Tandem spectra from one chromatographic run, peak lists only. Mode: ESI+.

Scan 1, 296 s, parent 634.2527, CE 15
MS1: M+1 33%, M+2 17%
BEGIN PEAKS
547.185 / 100
548.189 / 31
634.253 / 28
531.190 / 18
549.183 / 17
576.240 / 13
621.155 / 10
576.227 / 8
149.023 / 5
533.189 / 4
560.268 / 4
532.191 / 4
550.193 / 4
560.251 / 3
577.229 / 2
END PEAKS

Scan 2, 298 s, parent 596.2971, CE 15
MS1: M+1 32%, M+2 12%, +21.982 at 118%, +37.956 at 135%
BEGIN PEAKS
578.136 / 100
185.096 / 69
552.308 / 67
149.024 / 52
579.138 / 48
185.102 / 34
553.311 / 26
198.106 / 23
596.303 / 22
193.049 / 20
210.105 / 17
150.027 / 17
211.113 / 16
278.184 / 16
384.194 / 15
194.053 / 14
121.029 / 12
196.146 / 11
127.032 / 11
186.103 / 11
554.310 / 10
580.147 / 9
356.200 / 8
126.025 / 8
278.191 / 8
201.103 / 7
210.158 / 7
236.175 / 7
151.028 / 7
385.093 / 7
152.040 / 7
139.032 / 7
534.301 / 6
312.172 / 6
386.100 / 6
224.119 / 5
END PEAKS

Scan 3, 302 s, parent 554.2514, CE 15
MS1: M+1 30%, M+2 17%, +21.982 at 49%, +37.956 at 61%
BEGIN PEAKS
518.233 / 100
429.240 / 79
536.246 / 78
554.244 / 75
554.255 / 66
500.218 / 61
411.229 / 47
519.239 / 36
536.231 / 23
518.220 / 22
537.236 / 18
412.230 / 15
430.237 / 15
149.023 / 15
499.210 / 14
538.237 / 14
520.237 / 14
429.228 / 13
537.247 / 13
104.106 / 13
502.223 / 12
499.222 / 12
163.982 / 12
484.252 / 11
501.226 / 10
193.051 / 10
467.232 / 8
395.247 / 8
411.215 / 8
431.240 / 7
412.238 / 7
185.097 / 7
430.116 / 6
183.121 / 6
503.224 / 6
407.220 / 6
END PEAKS

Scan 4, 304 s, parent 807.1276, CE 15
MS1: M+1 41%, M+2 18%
BEGIN PEAKS
184.073 / 100
807.125 / 57
125.000 / 4
592.205 / 4
237.073 / 3
166.065 / 3
185.077 / 2
593.215 / 2
348.778 / 2
703.249 / 2
551.499 / 2
560.785 / 2
END PEAKS

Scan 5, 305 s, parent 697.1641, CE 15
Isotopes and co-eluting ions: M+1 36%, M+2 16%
BEGIN PEAKS
697.165 / 100
311.290 / 16
318.943 / 14
665.233 / 12
193.046 / 10
479.302 / 9
539.310 / 9
599.119 / 8
318.933 / 8
224.150 / 8
320.943 / 8
517.140 / 8
517.154 / 8
264.268 / 8
225.215 / 7
149.023 / 7
670.340 / 7
164.078 / 6
409.159 / 6
467.264 / 6
275.987 / 6
189.052 / 6
280.133 / 6
326.815 / 6
520.468 / 6
652.443 / 6
695.525 / 6
313.280 / 6
375.261 / 6
508.273 / 6
643.332 / 6
659.125 / 6
665.184 / 6
481.245 / 6
636.187 / 6
461.358 / 5
END PEAKS

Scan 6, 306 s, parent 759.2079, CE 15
BEGIN PEAKS
184.073 / 100
281.050 / 42
341.016 / 20
193.050 / 18
149.023 / 16
147.066 / 14
741.293 / 10
301.143 / 9
221.085 / 9
326.963 / 9
741.276 / 8
207.032 / 8
742.287 / 7
282.046 / 7
283.048 / 7
282.056 / 7
341.062 / 7
266.998 / 7
109.101 / 7
284.048 / 6
185.076 / 6
415.038 / 6
125.001 / 5
257.118 / 5
430.092 / 5
759.214 / 5
355.065 / 5
149.045 / 5
355.073 / 5
742.300 / 4
327.965 / 4
505.102 / 4
343.017 / 4
221.078 / 4
299.067 / 3
342.020 / 3
END PEAKS

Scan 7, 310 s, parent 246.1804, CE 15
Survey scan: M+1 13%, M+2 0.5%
BEGIN PEAKS
117.103 / 100
100.076 / 29
246.180 / 25
136.063 / 15
118.088 / 12
123.080 / 9
183.148 / 9
191.000 / 8
101.079 / 6
201.162 / 5
207.032 / 5
104.986 / 4
170.081 / 4
225.040 / 4
178.966 / 4
128.070 / 4
129.071 / 3
152.075 / 3
136.097 / 3
231.150 / 3
110.061 / 3
123.055 / 3
107.087 / 3
144.070 / 3
175.974 / 3
187.065 / 3
191.007 / 3
122.072 / 3
137.080 / 3
142.084 / 3
173.108 / 3
119.087 / 3
127.085 / 3
195.112 / 3
200.143 / 3
148.022 / 3
END PEAKS

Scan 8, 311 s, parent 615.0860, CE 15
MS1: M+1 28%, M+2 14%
BEGIN PEAKS
531.210 / 100
313.277 / 17
560.254 / 13
357.065 / 13
313.269 / 11
532.211 / 10
185.098 / 10
515.221 / 10
193.049 / 10
149.058 / 8
449.198 / 7
190.014 / 7
515.209 / 7
149.022 / 7
447.324 / 6
301.146 / 6
384.199 / 6
277.060 / 5
151.041 / 5
315.283 / 5
225.057 / 5
223.080 / 5
341.056 / 5
223.088 / 5
359.073 / 5
184.068 / 4
147.068 / 4
106.104 / 4
559.140 / 4
283.053 / 4
419.026 / 4
175.046 / 4
207.061 / 4
295.174 / 4
557.168 / 4
164.001 / 4
END PEAKS

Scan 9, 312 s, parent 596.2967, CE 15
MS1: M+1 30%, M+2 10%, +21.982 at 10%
BEGIN PEAKS
185.098 / 100
552.308 / 73
578.132 / 35
579.137 / 27
149.023 / 23
553.311 / 18
126.026 / 18
384.195 / 16
198.105 / 13
127.032 / 12
578.144 / 11
596.295 / 10
186.106 / 9
211.113 / 9
186.100 / 7
554.311 / 7
194.053 / 7
193.051 / 7
150.026 / 6
386.095 / 6
193.046 / 5
210.105 / 5
151.031 / 5
278.187 / 5
121.029 / 5
201.101 / 5
534.295 / 4
278.181 / 4
298.157 / 4
212.117 / 4
210.157 / 4
385.194 / 4
196.145 / 4
354.180 / 3
184.090 / 3
580.140 / 3
END PEAKS

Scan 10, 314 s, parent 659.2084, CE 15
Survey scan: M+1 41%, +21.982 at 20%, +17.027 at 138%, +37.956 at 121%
BEGIN PEAKS
149.024 / 100
193.049 / 59
659.208 / 53
341.064 / 27
385.091 / 17
121.029 / 16
109.101 / 10
533.104 / 8
194.053 / 7
301.143 / 7
257.114 / 6
150.028 / 6
493.184 / 5
534.110 / 3
139.040 / 3
467.168 / 3
237.075 / 3
342.067 / 3
301.135 / 2
END PEAKS

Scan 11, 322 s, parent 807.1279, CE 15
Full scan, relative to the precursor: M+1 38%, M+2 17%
BEGIN PEAKS
184.073 / 100
807.128 / 36
124.999 / 8
185.079 / 2
END PEAKS

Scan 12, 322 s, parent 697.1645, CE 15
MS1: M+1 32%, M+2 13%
BEGIN PEAKS
697.165 / 100
149.022 / 9
621.163 / 7
385.094 / 7
193.050 / 7
341.066 / 7
429.116 / 6
318.933 / 6
311.289 / 6
517.153 / 5
590.403 / 4
425.324 / 4
121.029 / 3
577.131 / 3
184.078 / 3
270.082 / 3
453.443 / 3
635.323 / 3
237.076 / 3
273.148 / 3
242.112 / 2
341.056 / 2
171.041 / 2
639.864 / 2
222.093 / 2
169.122 / 2
208.068 / 2
497.190 / 2
423.155 / 2
184.073 / 2
273.706 / 2
516.583 / 2
653.414 / 2
237.066 / 2
145.101 / 2
541.217 / 2
END PEAKS

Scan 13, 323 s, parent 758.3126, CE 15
BEGIN PEAKS
184.073 / 100
149.023 / 17
741.286 / 17
193.049 / 16
281.051 / 15
301.142 / 11
742.292 / 11
467.168 / 9
125.000 / 7
341.065 / 7
341.016 / 5
185.076 / 5
257.117 / 5
109.102 / 5
221.084 / 4
282.051 / 4
326.963 / 3
723.275 / 2
302.145 / 2
147.064 / 2
429.085 / 2
194.051 / 2
468.170 / 2
END PEAKS

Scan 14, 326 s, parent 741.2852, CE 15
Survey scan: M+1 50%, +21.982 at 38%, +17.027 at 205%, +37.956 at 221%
BEGIN PEAKS
149.024 / 100
741.289 / 92
193.049 / 91
301.142 / 27
467.168 / 19
257.116 / 18
121.029 / 16
341.059 / 13
341.070 / 13
109.104 / 13
109.100 / 11
237.077 / 10
150.028 / 9
184.071 / 8
423.144 / 6
723.273 / 6
139.040 / 5
468.170 / 5
194.051 / 5
237.070 / 5
342.066 / 5
449.159 / 5
575.270 / 5
239.106 / 4
614.696 / 4
302.149 / 4
258.118 / 3
599.505 / 3
423.133 / 3
202.105 / 3
150.023 / 3
424.141 / 3
325.067 / 2
313.268 / 2
348.188 / 2
207.065 / 2
END PEAKS

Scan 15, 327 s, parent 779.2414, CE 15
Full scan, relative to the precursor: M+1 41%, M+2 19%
BEGIN PEAKS
184.074 / 100
779.241 / 35
124.999 / 7
END PEAKS

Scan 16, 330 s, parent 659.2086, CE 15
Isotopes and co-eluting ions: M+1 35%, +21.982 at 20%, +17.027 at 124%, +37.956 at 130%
BEGIN PEAKS
149.023 / 100
193.050 / 70
659.209 / 69
341.065 / 28
385.090 / 18
121.029 / 17
533.104 / 10
150.027 / 9
301.144 / 9
109.101 / 7
257.116 / 7
194.053 / 6
342.068 / 5
386.095 / 3
237.077 / 3
493.179 / 2
325.072 / 2
534.108 / 2
END PEAKS

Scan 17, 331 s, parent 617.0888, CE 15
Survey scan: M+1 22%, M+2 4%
BEGIN PEAKS
149.023 / 100
193.049 / 73
577.132 / 36
121.030 / 21
341.065 / 16
313.272 / 15
237.076 / 13
385.089 / 11
577.120 / 10
531.206 / 8
325.068 / 8
533.114 / 5
532.218 / 5
429.120 / 4
429.112 / 4
219.063 / 4
139.037 / 4
516.219 / 3
175.039 / 3
269.225 / 3
385.099 / 3
515.217 / 2
577.153 / 2
184.070 / 2
131.085 / 2
560.257 / 2
532.310 / 2
END PEAKS

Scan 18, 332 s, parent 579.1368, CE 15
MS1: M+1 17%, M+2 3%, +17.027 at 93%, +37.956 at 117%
BEGIN PEAKS
149.023 / 100
579.137 / 57
193.049 / 44
150.027 / 31
194.052 / 24
386.094 / 22
121.029 / 21
342.067 / 13
385.090 / 12
341.065 / 10
122.032 / 7
151.029 / 6
387.096 / 5
343.070 / 4
341.302 / 3
195.052 / 2
219.064 / 2
END PEAKS

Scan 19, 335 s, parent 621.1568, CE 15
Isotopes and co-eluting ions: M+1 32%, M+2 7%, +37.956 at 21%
BEGIN PEAKS
621.157 / 100
149.023 / 95
193.050 / 60
577.131 / 46
385.091 / 22
121.029 / 17
237.075 / 16
341.063 / 12
578.128 / 11
429.113 / 7
578.144 / 7
150.028 / 6
361.273 / 5
341.303 / 5
269.227 / 4
287.235 / 3
325.068 / 3
147.045 / 3
429.125 / 3
362.272 / 3
386.092 / 3
443.251 / 3
219.066 / 3
175.040 / 3
119.086 / 3
117.071 / 2
579.146 / 2
579.132 / 2
533.101 / 2
342.066 / 2
194.054 / 2
191.071 / 2
177.057 / 2
END PEAKS

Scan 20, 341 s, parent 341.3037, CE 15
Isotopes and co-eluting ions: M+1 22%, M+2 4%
BEGIN PEAKS
240.231 / 100
341.302 / 40
241.236 / 18
149.024 / 10
324.983 / 9
109.102 / 5
326.973 / 4
178.120 / 3
281.855 / 3
183.178 / 3
326.963 / 3
296.918 / 3
211.126 / 3
115.054 / 3
114.056 / 3
286.054 / 3
151.152 / 2
267.263 / 2
296.295 / 2
215.136 / 2
153.130 / 2
214.073 / 2
241.960 / 2
186.097 / 2
255.096 / 2
END PEAKS

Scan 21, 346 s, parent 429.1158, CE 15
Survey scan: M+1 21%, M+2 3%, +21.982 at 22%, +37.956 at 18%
BEGIN PEAKS
149.024 / 100
193.049 / 81
385.090 / 51
429.117 / 50
341.064 / 44
237.075 / 35
121.029 / 18
194.053 / 10
342.069 / 10
386.095 / 9
150.027 / 8
313.068 / 5
297.038 / 4
238.078 / 3
148.051 / 3
343.071 / 3
147.066 / 3
104.026 / 2
387.095 / 2
END PEAKS

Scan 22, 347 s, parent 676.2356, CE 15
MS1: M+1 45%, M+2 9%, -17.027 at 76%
BEGIN PEAKS
659.209 / 100
149.023 / 95
193.049 / 86
385.089 / 50
660.211 / 47
341.065 / 47
301.143 / 37
533.104 / 23
121.029 / 16
386.093 / 16
257.119 / 14
109.102 / 12
342.069 / 11
497.184 / 10
493.187 / 9
661.204 / 8
150.027 / 8
641.204 / 8
194.053 / 7
641.192 / 6
534.110 / 6
493.171 / 5
257.111 / 5
302.148 / 5
318.941 / 4
642.199 / 4
318.932 / 4
239.108 / 4
387.096 / 3
184.071 / 3
534.098 / 2
110.106 / 2
320.938 / 2
647.311 / 2
139.040 / 2
END PEAKS

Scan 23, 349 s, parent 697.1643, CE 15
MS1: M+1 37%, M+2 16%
BEGIN PEAKS
517.152 / 100
697.170 / 75
318.941 / 64
517.144 / 39
518.141 / 17
207.066 / 13
347.893 / 13
311.293 / 13
149.027 / 12
577.129 / 12
619.810 / 12
518.153 / 11
385.093 / 11
577.143 / 10
301.270 / 10
589.103 / 10
184.072 / 10
681.200 / 9
661.247 / 9
176.203 / 9
691.306 / 9
514.299 / 8
688.309 / 8
531.824 / 8
619.106 / 8
555.329 / 8
679.332 / 8
185.170 / 8
503.199 / 8
538.187 / 8
664.651 / 8
409.991 / 7
627.807 / 7
253.155 / 7
263.244 / 7
524.470 / 7
END PEAKS

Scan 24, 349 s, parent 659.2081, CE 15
BEGIN PEAKS
149.023 / 100
193.048 / 69
659.210 / 58
341.064 / 29
481.208 / 25
302.963 / 18
301.142 / 15
121.029 / 14
479.190 / 10
533.106 / 9
109.100 / 7
150.026 / 6
257.113 / 6
385.085 / 6
237.078 / 5
194.055 / 5
257.120 / 5
479.176 / 4
385.098 / 4
139.038 / 3
237.073 / 3
641.202 / 3
494.182 / 2
149.193 / 2
109.105 / 2
END PEAKS

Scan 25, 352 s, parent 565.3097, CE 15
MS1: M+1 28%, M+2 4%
BEGIN PEAKS
341.304 / 100
155.011 / 37
342.310 / 22
342.300 / 9
184.070 / 9
184.075 / 7
109.102 / 5
343.309 / 5
193.047 / 4
125.000 / 4
340.299 / 3
327.293 / 3
429.113 / 3
477.186 / 3
225.016 / 3
109.027 / 3
149.132 / 2
185.073 / 2
104.107 / 2
521.317 / 2
END PEAKS

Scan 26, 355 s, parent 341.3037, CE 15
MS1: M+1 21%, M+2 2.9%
BEGIN PEAKS
240.232 / 100
341.307 / 16
241.237 / 13
149.021 / 8
326.967 / 8
241.229 / 6
122.901 / 6
121.029 / 5
123.120 / 5
109.102 / 4
212.127 / 4
129.027 / 4
324.981 / 4
129.073 / 4
200.080 / 4
149.028 / 4
140.015 / 4
255.231 / 4
123.115 / 3
113.073 / 3
233.221 / 3
186.101 / 3
193.050 / 3
202.092 / 3
229.174 / 3
256.133 / 3
184.061 / 3
324.991 / 3
151.087 / 3
192.071 / 3
313.258 / 3
145.100 / 3
223.088 / 3
265.255 / 3
138.102 / 2
280.185 / 2
END PEAKS

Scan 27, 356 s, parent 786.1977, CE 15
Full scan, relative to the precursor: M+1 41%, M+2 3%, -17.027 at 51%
BEGIN PEAKS
193.049 / 100
769.171 / 80
184.073 / 64
149.023 / 47
770.179 / 28
770.162 / 12
194.053 / 10
771.178 / 10
341.065 / 8
121.030 / 6
385.089 / 6
185.079 / 3
237.073 / 3
125.000 / 3
342.069 / 3
150.028 / 2
185.073 / 2
386.094 / 2
109.103 / 2
297.036 / 2
END PEAKS

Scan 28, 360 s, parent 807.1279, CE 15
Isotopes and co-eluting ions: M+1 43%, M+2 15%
BEGIN PEAKS
184.073 / 100
807.129 / 15
124.999 / 12
185.078 / 4
END PEAKS

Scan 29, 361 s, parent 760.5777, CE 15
BEGIN PEAKS
184.073 / 100
281.051 / 17
760.581 / 14
282.049 / 10
147.066 / 10
185.077 / 9
221.084 / 8
125.001 / 7
342.016 / 6
283.051 / 5
505.107 / 5
343.013 / 5
148.066 / 4
341.020 / 4
328.962 / 4
149.025 / 3
193.048 / 3
355.073 / 3
207.032 / 3
282.057 / 3
149.021 / 3
430.086 / 3
356.072 / 2
150.026 / 2
326.962 / 2
208.035 / 2
END PEAKS

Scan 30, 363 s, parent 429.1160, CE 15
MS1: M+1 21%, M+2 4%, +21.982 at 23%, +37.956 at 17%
BEGIN PEAKS
149.024 / 100
193.049 / 79
429.116 / 55
341.064 / 49
385.091 / 40
237.076 / 22
121.029 / 19
194.053 / 10
150.027 / 10
342.069 / 7
386.097 / 6
313.069 / 5
238.080 / 5
297.037 / 5
386.087 / 4
225.051 / 3
312.298 / 3
175.039 / 2
219.064 / 2
313.064 / 2
341.016 / 2
END PEAKS

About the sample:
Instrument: Waters SYNAPT G2-S
